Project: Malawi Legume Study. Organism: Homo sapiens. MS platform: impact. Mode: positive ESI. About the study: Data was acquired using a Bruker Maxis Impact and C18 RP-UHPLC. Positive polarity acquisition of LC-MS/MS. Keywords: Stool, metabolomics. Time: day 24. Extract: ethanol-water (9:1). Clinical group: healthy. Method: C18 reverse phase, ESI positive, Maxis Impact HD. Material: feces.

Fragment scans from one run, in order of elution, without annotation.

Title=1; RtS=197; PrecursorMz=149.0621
#Mass;Abund
149.060;100
133.031;7
132.004;5
130.000;6
125.007;6
105.034;15
102.010;5

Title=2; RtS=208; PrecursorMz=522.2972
#Mass;Abund
500.745;9
459.223;9
449.210;12
422.099;11
383.179;10
358.220;9
324.313;8
300.032;10
299.005;12
296.236;9
280.181;12
279.181;18
276.059;9
263.138;100
263.097;9
240.098;10
211.119;14
188.017;8
184.158;9
166.096;10
120.084;25
86.097;26

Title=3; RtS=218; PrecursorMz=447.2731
#Mass;Abund
447.273;41
431.339;55
430.335;100
430.238;6
425.483;8
419.281;6
416.128;7
366.194;6
349.004;6
343.199;6
311.119;6
303.026;7
289.119;6
273.219;12
233.086;8
228.120;6
167.071;6
147.118;8
128.055;6
125.081;12
124.073;6
121.099;6

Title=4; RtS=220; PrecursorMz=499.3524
#Mass;Abund
499.354;100
495.243;11
495.045;12
481.348;9
424.021;11
419.826;12
414.997;8
391.177;10
379.270;9
375.148;9
353.992;9
353.193;9
346.751;11
341.199;10
323.214;8
286.096;8
269.102;9
257.088;9
230.051;11
211.135;8
159.011;10
145.098;10

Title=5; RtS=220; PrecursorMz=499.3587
#Mass;Abund
499.353;100
497.233;11
496.244;10
453.226;12
443.083;15
440.162;13
439.015;11
437.733;11
411.135;10
409.364;11
407.951;11
386.281;11
375.144;13
333.869;11
325.075;12
310.073;12
285.131;10
243.142;10
182.032;11
178.137;11
150.127;10
125.062;12

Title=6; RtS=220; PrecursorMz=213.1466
#Mass;Abund
213.148;100
208.141;7
204.069;8
192.097;9
185.935;9
179.044;10
169.077;10
158.924;8
157.088;6
143.997;7
140.071;8
140.034;8
119.089;9
112.079;6
104.057;6
102.971;6
89.013;10
84.944;7

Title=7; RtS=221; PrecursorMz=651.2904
#Mass;Abund
651.295;13
581.097;8
561.793;9
499.683;7
487.230;9
477.152;8
471.566;8
463.071;8
454.989;8
403.190;24
368.121;9
367.122;11
338.684;11
338.115;13
337.104;100
335.085;14
287.054;8
269.097;8
255.215;8
201.050;10
167.070;11
109.106;9

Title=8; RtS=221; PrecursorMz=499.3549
#Mass;Abund
499.355;100
497.378;9
496.293;9
420.153;6
416.143;9
396.210;8
373.134;11
366.154;6
350.667;7
340.005;7
320.073;8
309.103;6
274.984;6
249.028;7
245.033;6
224.899;6
221.142;8
184.102;9
183.119;9
173.097;6
140.071;7
99.991;7

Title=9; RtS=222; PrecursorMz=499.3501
#Mass;Abund
499.351;100
497.219;9
496.835;10
457.178;10
442.952;10
420.176;9
375.081;9
367.139;9
359.006;11
352.021;15
345.144;11
336.124;10
328.922;9
301.217;9
287.958;11
245.154;9
229.124;9
224.912;9
201.008;11
191.114;9
143.084;10
137.102;10

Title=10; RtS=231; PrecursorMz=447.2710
#Mass;Abund
447.273;100
445.291;12
434.966;9
427.161;14
426.313;12
390.774;10
378.102;10
371.255;10
364.167;8
353.250;8
331.098;8
292.178;10
274.228;13
273.227;8
229.123;8
225.174;10
205.049;8
177.086;8
159.117;8
151.017;9
147.044;8
140.996;7

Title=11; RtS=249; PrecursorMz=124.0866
#Mass;Abund
124.088;100
83.060;4

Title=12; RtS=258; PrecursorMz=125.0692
#Mass;Abund
125.072;100
107.060;23
102.969;33
84.960;82
82.065;22
78.032;28

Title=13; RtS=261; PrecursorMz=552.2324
#Mass;Abund
547.240;12
531.268;11
531.215;23
530.226;29
529.218;100
522.136;12
518.214;12
513.773;18
512.216;11
511.200;22
497.562;11
493.200;41
462.685;13
453.496;16
446.242;10
431.238;12
413.242;35
395.222;19
393.114;10
357.284;13
303.043;10
156.913;11

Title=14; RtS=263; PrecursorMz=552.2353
#Mass;Abund
549.342;8
532.220;12
531.228;8
530.218;15
529.216;100
523.242;8
513.210;10
511.205;22
493.196;13
431.254;11
414.251;7
413.237;30
400.148;8
396.232;9
395.227;25
386.068;10
360.246;7
331.091;8
267.955;7
248.939;8
205.096;8
95.086;9

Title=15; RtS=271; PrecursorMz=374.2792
#Mass;Abund
374.280;8
357.272;3
356.269;33
355.265;100
337.256;8
319.246;3
273.187;4
255.211;4
254.203;4
247.172;3
245.157;9
239.183;13
227.180;6
213.167;8
199.150;7
185.134;5
171.118;3
159.119;7
157.102;3
147.116;4
145.101;5
119.085;4

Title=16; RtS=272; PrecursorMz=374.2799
#Mass;Abund
374.280;10
357.272;4
356.269;32
355.266;100
337.255;7
273.187;3
255.211;3
254.205;5
245.157;8
239.182;10
227.181;4
227.146;3
213.166;6
199.150;6
185.134;5
183.119;3
171.118;4
159.119;6
157.102;3
147.118;3
145.102;6
133.102;3

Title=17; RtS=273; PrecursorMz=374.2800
#Mass;Abund
374.280;11
357.272;3
356.269;31
355.266;100
337.255;6
319.243;3
273.187;3
255.210;3
254.205;5
247.170;2
245.155;7
239.181;9
227.182;4
213.165;7
199.150;5
185.134;4
171.119;4
159.119;5
157.103;2
147.118;3
145.102;6
131.086;3

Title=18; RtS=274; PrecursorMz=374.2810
#Mass;Abund
374.278;10
357.271;4
356.268;29
355.266;100
337.254;6
273.188;5
259.171;3
254.204;6
245.155;8
240.186;3
239.182;10
227.181;4
227.147;3
213.165;5
211.151;3
199.149;5
185.133;4
173.135;3
161.134;3
159.118;5
145.102;7
133.103;3

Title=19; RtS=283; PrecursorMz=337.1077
#Mass;Abund
337.108;100
335.217;2
335.183;1
331.978;1
329.214;1
324.129;1
321.207;1
320.155;1
296.153;1
293.071;1
283.037;1
270.988;1
261.154;1
232.928;1
227.182;1
195.017;1
175.148;2
166.102;1
157.816;1
144.995;1
122.037;1
86.064;2

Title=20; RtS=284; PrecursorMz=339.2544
#Mass;Abund
339.254;58
337.246;3
337.199;2
337.107;100
337.040;6
334.794;2
332.264;2
300.105;3
246.899;2
242.026;2
229.042;3
217.004;3
202.071;3
195.137;3
182.149;2
163.146;3
156.024;2
153.089;6
131.087;3
97.007;3

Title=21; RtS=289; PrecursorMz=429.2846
#Mass;Abund
429.286;100
427.367;7
414.257;10
413.318;13
413.287;11
413.239;9
411.215;7
399.207;12
388.258;9
374.158;11
359.923;8
356.200;7
326.914;7
297.116;8
281.919;11
259.209;8
252.178;7
201.169;12
194.981;10
145.100;23
128.981;8
81.033;10

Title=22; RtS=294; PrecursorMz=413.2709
#Mass;Abund
413.268;100
408.327;6
403.197;7
392.753;8
373.279;8
370.024;10
341.024;6
341.003;7
333.140;7
296.271;7
264.175;7
262.254;8
258.902;6
239.141;9
173.139;7
171.103;7
158.109;9
144.104;8
129.059;6
121.099;7
118.000;7
95.056;9

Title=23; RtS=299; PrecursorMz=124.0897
#Mass;Abund
124.088;100
107.060;2
95.039;2
84.933;3
84.074;3
84.054;3

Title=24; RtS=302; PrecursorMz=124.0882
#Mass;Abund
124.088;100
83.065;7

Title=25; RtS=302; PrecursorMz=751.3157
#Mass;Abund
734.394;3
653.899;4
650.577;4
646.971;3
641.130;3
632.526;4
483.307;5
474.848;4
439.206;10
438.201;45
438.150;4
437.200;100
368.396;4
327.094;3
314.020;3
291.042;4
284.937;4
200.134;3
195.017;4
167.016;3
153.053;3
127.037;4

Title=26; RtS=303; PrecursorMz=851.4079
#Mass;Abund
841.791;9
805.609;12
796.427;8
793.140;8
726.037;8
695.406;12
635.939;9
590.093;10
563.835;8
469.863;8
459.024;9
448.176;8
438.201;43
437.196;100
436.444;9
375.120;7
370.150;12
337.114;17
247.036;8
229.120;13
207.116;8
176.113;7

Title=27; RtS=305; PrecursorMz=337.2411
#Mass;Abund
337.239;95
335.218;100
333.059;16
320.968;16
313.024;16
308.041;22
305.666;19
294.903;12
294.233;18
293.140;13
292.266;14
290.205;18
283.070;18
282.017;15
280.222;17
265.075;12
262.030;11
253.006;12
252.015;11
251.111;18
236.945;17
223.876;18

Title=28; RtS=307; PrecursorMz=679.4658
#Mass;Abund
679.468;100
658.490;3
639.069;3
638.720;4
564.383;3
560.816;3
538.527;3
533.579;3
475.231;3
465.652;3
436.829;4
427.268;4
424.320;4
371.143;3
365.142;5
353.201;3
337.112;5
321.130;3
282.237;3
275.995;3
274.906;3
209.018;5

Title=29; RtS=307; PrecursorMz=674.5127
#Mass;Abund
674.515;100
671.302;32
657.464;33
613.237;58
609.370;30
595.042;27
584.182;32
554.650;30
535.253;37
482.957;35
450.203;27
406.824;40
394.188;27
320.247;44
313.276;27
305.024;36
285.084;32
266.013;40
250.876;33
220.129;33
175.132;67
117.096;48

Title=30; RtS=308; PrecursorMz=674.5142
#Mass;Abund
674.523;100
657.481;68
628.049;41
607.222;26
597.050;24
579.117;25
529.213;29
497.083;26
489.750;24
478.285;26
468.959;41
419.950;27
407.185;30
361.944;25
353.208;24
253.089;24
233.179;25
197.036;38
179.183;25
175.137;66
117.959;24
117.094;100

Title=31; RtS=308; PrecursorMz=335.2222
#Mass;Abund
335.226;100
333.189;13
315.886;21
309.188;27
308.902;18
281.821;27
277.143;17
274.019;14
224.946;18
219.022;18
186.917;21
177.120;22
169.042;26
123.089;16
119.097;29

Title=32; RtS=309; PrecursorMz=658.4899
#Mass;Abund
656.024;7
650.039;8
618.042;9
535.278;12
426.323;10
330.130;8
310.228;8
309.240;8
291.212;10
273.028;8
269.227;9
252.195;8
251.181;7
248.124;9
233.176;60
176.139;9
175.133;62
173.005;7
118.093;8
117.091;100
115.078;13
101.096;8

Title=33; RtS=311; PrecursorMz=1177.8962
#Mass;Abund
787.607;5
786.603;16
785.601;31
376.298;2
375.293;10
359.291;3
358.287;24
357.283;100
339.272;3
275.205;3

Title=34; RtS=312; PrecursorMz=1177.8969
#Mass;Abund
787.606;6
786.602;17
785.599;41
375.293;9
359.290;2
358.286;25
357.283;100
339.275;2
275.204;6
229.194;2
215.182;2

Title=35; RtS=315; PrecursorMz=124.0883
#Mass;Abund
124.088;100
84.959;4

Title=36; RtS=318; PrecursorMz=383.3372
#Mass;Abund
383.335;100
381.307;8
381.250;13
381.174;10
365.317;15
361.129;7
350.934;7
327.264;7
283.246;9
269.232;11
215.186;7
199.153;12
197.021;8
189.161;7
161.138;11
159.112;11
157.950;7
138.044;7
133.102;13
127.116;7
110.102;7
95.086;12

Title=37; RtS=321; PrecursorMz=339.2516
#Mass;Abund
339.255;69
337.240;4
337.151;3
337.108;100
325.856;3
321.151;3
313.670;2
312.149;2
299.156;2
297.106;2
296.199;2
281.280;4
274.919;2
272.725;3
269.055;2
266.133;2
216.989;3
210.891;2
163.074;2
79.055;2

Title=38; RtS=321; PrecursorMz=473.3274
#Mass;Abund
473.325;100
471.408;8
471.308;36
471.264;15
443.814;8
431.290;7
431.251;9
405.173;7
381.706;8
376.158;7
334.154;10
332.239;8
317.132;8
299.291;8
291.991;6
291.056;7
250.978;7
223.257;6
203.155;6
196.126;10
183.072;13
163.014;6

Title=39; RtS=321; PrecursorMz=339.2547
#Mass;Abund
339.255;19
337.234;11
337.108;100
332.230;2
331.207;2
323.852;2
320.232;2
292.934;3
292.050;2
286.686;3
284.101;2
265.119;2
259.760;4
221.024;2
168.033;2
97.065;2

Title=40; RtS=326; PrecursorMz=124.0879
#Mass;Abund
124.089;100
121.027;5
107.060;4
84.965;7
84.953;5
84.054;7

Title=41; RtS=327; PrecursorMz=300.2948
#Mass;Abund
300.294;5
283.289;19
282.283;100
282.215;3
264.271;4
252.271;5
218.995;2
215.135;2
211.209;5
210.235;2
191.145;4
150.899;2
149.130;2
109.071;3
83.083;3
81.067;3

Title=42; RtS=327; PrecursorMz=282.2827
#Mass;Abund
282.286;100
265.254;6
247.241;7
245.153;8
243.912;7
243.133;6
239.237;7
230.068;10
202.976;13
195.176;7
193.162;8
189.996;6
180.189;7
163.148;6
162.108;6
135.119;8
133.104;11
133.088;14
119.072;9
111.114;12
110.067;10
82.066;7

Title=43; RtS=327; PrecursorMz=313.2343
#Mass;Abund
313.236;75
311.262;14
278.227;7
263.136;10
251.129;8
240.189;7
238.116;8
220.024;11
217.213;9
215.022;13
209.164;6
194.989;8
184.998;8
173.099;10
169.043;10
150.059;13
149.063;100
139.116;9
128.116;10
113.101;8
106.069;6
81.068;13

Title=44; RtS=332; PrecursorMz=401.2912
#Mass;Abund
401.290;100
382.324;5
334.040;5
328.890;5
316.164;4
307.034;5
300.031;7
277.931;7
265.066;4
264.810;6
254.176;6
237.188;3
197.976;7
197.019;4
181.091;7
170.014;8
156.094;7
152.082;7
139.842;5
117.070;4
109.101;4
99.001;7

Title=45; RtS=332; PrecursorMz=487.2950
#Mass;Abund
478.883;67
467.369;87
454.207;77
442.194;100
429.528;67
419.189;82
417.465;69
413.084;74
403.012;77
374.197;77
341.081;82
337.114;74
327.207;85
311.147;72
303.219;72
246.937;67
239.120;77
212.907;74
185.991;74
143.035;67
121.070;90
88.040;95

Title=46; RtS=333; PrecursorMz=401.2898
#Mass;Abund
401.289;100
399.376;4
399.325;11
394.009;5
391.022;4
389.236;7
309.211;6
309.183;5
297.956;4
289.077;5
280.982;4
269.127;6
246.188;4
241.976;4
241.047;6
209.076;6
191.115;6
177.087;6
177.019;5
133.972;4
128.070;6
127.116;5

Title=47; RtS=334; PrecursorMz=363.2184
#Mass;Abund
363.217;100
361.253;6
340.885;5
334.969;4
312.037;4
299.221;4
296.904;4
281.241;5
261.053;5
241.092;5
233.109;4
211.104;4
206.013;7
195.060;4
182.083;4
176.120;5
168.152;4
155.067;5
146.909;5
141.019;4
137.098;4
136.010;4

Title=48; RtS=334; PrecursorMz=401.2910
#Mass;Abund
401.294;100
399.333;16
399.312;12
399.222;6
390.261;6
383.199;4
381.115;5
375.216;4
353.268;4
343.160;5
330.005;6
319.103;6
299.099;5
295.063;4
284.210;5
270.922;4
263.199;4
219.125;6
177.071;4
174.139;7
173.079;5
86.058;6

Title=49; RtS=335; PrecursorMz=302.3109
#Mass;Abund
302.311;36
300.284;5
289.049;5
285.307;6
284.298;29
284.268;8
283.824;5
283.284;39
283.211;6
282.281;100
266.908;7
265.258;5
256.234;4
254.276;5
252.270;24
236.018;7
225.038;4
212.126;9
155.033;6
120.083;5
109.099;6
81.072;18

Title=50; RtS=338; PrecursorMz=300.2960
#Mass;Abund
284.302;11
283.789;5
283.283;30
283.255;4
282.282;100
282.175;4
281.116;4
264.268;19
256.064;5
252.280;8
245.037;4
229.108;4
214.997;6
211.209;5
207.024;4
177.113;4
148.057;4
114.856;4
107.086;4
97.102;6
95.088;4
81.069;10

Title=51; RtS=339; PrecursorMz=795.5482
#Mass;Abund
795.552;100
793.711;6
791.587;6
779.583;6
763.558;4
761.555;8
743.529;6
716.965;6
598.288;5
526.649;5
522.660;5
505.352;5
471.087;5
419.221;5
379.021;6
371.261;9
353.252;11
333.201;5
271.129;6
250.918;5
214.006;5
168.038;6

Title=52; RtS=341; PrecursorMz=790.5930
#Mass;Abund
773.577;100
749.021;50
670.618;80
566.900;46
555.212;50
512.163;43
484.252;46
419.227;46
367.266;54
337.107;45
315.182;48
292.219;75
273.925;39
271.948;43
270.981;57
241.886;45
233.179;54
184.070;86
176.893;45
167.042;45
128.957;46
87.045;41

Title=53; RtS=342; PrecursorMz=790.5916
#Mass;Abund
790.583;100
788.728;44
774.572;37
757.411;42
743.013;42
720.925;56
678.367;33
548.239;38
478.142;33
426.313;44
377.032;33
328.874;33
226.959;45
218.123;38
211.094;34
185.083;33
184.075;62
176.142;60
162.021;37
127.035;36
117.073;37
101.094;70

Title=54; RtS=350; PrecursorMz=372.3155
#Mass;Abund
372.315;100
370.289;7
355.320;9
355.271;6
344.874;8
326.215;6
318.844;6
314.214;6
314.091;6
286.933;7
283.243;6
250.198;7
229.222;12
184.065;6
176.144;7
164.975;7
155.023;6
130.052;8
119.085;5
95.085;8
86.027;5
85.027;22

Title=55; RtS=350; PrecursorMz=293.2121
#Mass;Abund
293.213;100
291.191;8
290.018;7
284.155;7
283.039;10
278.223;5
277.191;7
269.182;7
248.011;5
246.946;7
216.149;7
214.107;5
208.067;8
149.011;6
139.113;6
119.089;14
86.990;8
85.068;9

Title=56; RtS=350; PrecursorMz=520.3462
#Mass;Abund
520.343;100
518.369;13
517.345;12
502.330;16
492.231;9
490.038;8
435.206;6
382.978;6
322.200;7
296.028;6
291.083;9
257.074;8
201.174;9
185.080;19
184.077;77
142.932;7
137.044;8
130.040;7
125.078;6
125.004;6
117.999;8
104.108;43

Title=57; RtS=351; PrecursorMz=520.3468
#Mass;Abund
520.346;93
508.831;6
502.326;8
465.961;5
422.185;5
420.225;5
363.076;5
350.889;8
346.085;5
339.252;6
337.279;8
226.086;5
195.005;5
185.082;10
184.075;100
181.023;6
179.974;6
148.992;5
145.075;6
125.003;8
104.109;20
91.868;7

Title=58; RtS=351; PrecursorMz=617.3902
#Mass;Abund
617.394;100
558.028;31
540.003;80
477.990;39
415.978;24
413.981;31
393.973;82
331.962;58
309.953;28
290.929;37
289.946;100
287.951;25
277.088;32
274.932;26
247.940;28
246.929;84
245.936;34
244.930;24
241.938;25
232.925;29
212.919;45
182.976;23

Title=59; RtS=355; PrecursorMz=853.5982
#Mass;Abund
853.597;100
697.361;5
658.511;5
652.289;4
480.923;4
467.278;4
443.192;4
439.325;5
392.396;5
385.185;4
381.708;4
380.951;4
377.169;4
372.310;4
369.206;5
343.221;4
321.194;5
313.259;4
253.045;5
197.087;5
106.056;5
100.950;4

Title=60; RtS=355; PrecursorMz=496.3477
#Mass;Abund
496.342;41
494.403;7
494.326;10
476.522;7
454.056;9
453.287;8
437.217;11
352.324;8
332.906;11
322.023;9
319.232;7
313.288;10
311.144;8
220.027;9
184.074;100
181.026;8
167.979;8
165.093;7
137.059;7
124.999;8
120.080;7
87.046;9
